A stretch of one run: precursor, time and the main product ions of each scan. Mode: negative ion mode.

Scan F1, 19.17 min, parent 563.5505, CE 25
79.403 2
98.275 2
146.836 2
229.516 2
229.539 2
301.549 2
384.620 2
436.587 2
436.646 100
563.551 6

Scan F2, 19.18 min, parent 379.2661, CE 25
126.903 28
174.954 69
184.860 35
252.777 100

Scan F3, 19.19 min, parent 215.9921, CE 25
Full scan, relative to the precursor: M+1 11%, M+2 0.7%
125.871 4
144.007 2
157.861 4
215.992 100

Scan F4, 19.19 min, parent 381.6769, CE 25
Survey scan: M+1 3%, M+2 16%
126.903 14
166.040 2
229.957 3
245.980 2
254.773 100
381.676 4

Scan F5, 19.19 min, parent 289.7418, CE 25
162.837 100
177.911 5
221.900 2
229.988 1
289.742 5

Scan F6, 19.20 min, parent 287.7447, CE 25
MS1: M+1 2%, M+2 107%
160.840 100
228.887 1
287.743 4

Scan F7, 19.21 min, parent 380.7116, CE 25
126.903 100
230.850 1
253.776 2
380.712 60

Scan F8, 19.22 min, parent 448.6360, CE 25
98.258 4
110.925 4
126.903 36
232.135 3
448.636 100

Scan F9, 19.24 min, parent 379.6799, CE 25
126.903 6
252.776 100
379.679 6

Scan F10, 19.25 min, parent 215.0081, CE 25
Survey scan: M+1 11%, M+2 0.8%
214.959 1
215.008 100

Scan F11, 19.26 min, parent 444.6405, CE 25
126.903 100
285.722 3
408.969 2

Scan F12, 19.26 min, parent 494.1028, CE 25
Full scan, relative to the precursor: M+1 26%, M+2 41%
220.851 7
222.849 24
377.962 5
456.130 47
458.126 100
494.102 72

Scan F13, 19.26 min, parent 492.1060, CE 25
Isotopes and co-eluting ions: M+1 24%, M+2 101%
191.777 3
220.851 20
456.130 100
464.085 3
492.106 41

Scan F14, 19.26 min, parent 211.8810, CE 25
126.903 100
161.855 1
211.881 21

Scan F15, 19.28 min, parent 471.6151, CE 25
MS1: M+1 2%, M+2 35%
97.064 3
113.023 1
126.903 3
215.089 1
233.101 1
255.232 3
344.711 100

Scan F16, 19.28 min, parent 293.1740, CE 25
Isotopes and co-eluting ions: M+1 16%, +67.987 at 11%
126.904 6
165.834 3
193.158 4
220.145 15
221.153 70
227.858 3
227.882 6
236.104 100
249.185 4
293.176 50

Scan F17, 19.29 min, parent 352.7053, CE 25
110.925 3
120.910 3
126.903 77
146.937 3
240.835 3
262.822 3
322.735 3
352.705 100

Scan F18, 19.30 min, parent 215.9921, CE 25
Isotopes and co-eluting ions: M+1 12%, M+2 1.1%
125.871 4
144.007 2
157.861 4
215.992 100

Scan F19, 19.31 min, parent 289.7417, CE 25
162.837 100
177.912 3
289.742 5

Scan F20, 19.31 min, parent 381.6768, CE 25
126.903 14
186.105 1
254.773 100
265.146 2
288.360 1
381.677 5

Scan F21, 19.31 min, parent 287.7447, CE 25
160.840 100
287.745 3

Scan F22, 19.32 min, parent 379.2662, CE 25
110.926 28
174.954 100
184.862 35
251.268 28
252.776 41

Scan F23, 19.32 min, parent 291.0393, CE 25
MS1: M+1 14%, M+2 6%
163.838 10
291.039 100

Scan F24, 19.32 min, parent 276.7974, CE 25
77.021 1
92.926 1
109.050 1
110.937 1
126.903 39
209.078 1
234.826 1
276.797 100

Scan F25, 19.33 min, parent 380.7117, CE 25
126.903 100
253.777 1
380.712 62

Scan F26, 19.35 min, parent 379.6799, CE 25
126.903 7
252.776 100
379.674 3

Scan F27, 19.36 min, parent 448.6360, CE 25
78.660 3
80.747 3
91.129 3
98.260 3
99.572 3
111.580 2
126.903 39
232.137 3
448.636 100

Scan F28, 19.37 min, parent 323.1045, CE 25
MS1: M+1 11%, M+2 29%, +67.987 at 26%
114.069 4
126.904 5
214.759 3
233.249 3
265.146 100
265.179 4
323.104 13

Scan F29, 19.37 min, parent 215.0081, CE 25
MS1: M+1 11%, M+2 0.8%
214.958 1
215.008 100
215.056 1

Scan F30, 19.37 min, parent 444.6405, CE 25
111.158 1
126.903 50
227.482 1
227.504 1
301.528 1
345.967 1
444.640 100

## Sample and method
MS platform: Thermo Q Exactive Plus Orbitrap
Run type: pooled QC
Method: negative mode, reversed phase C18
Sample: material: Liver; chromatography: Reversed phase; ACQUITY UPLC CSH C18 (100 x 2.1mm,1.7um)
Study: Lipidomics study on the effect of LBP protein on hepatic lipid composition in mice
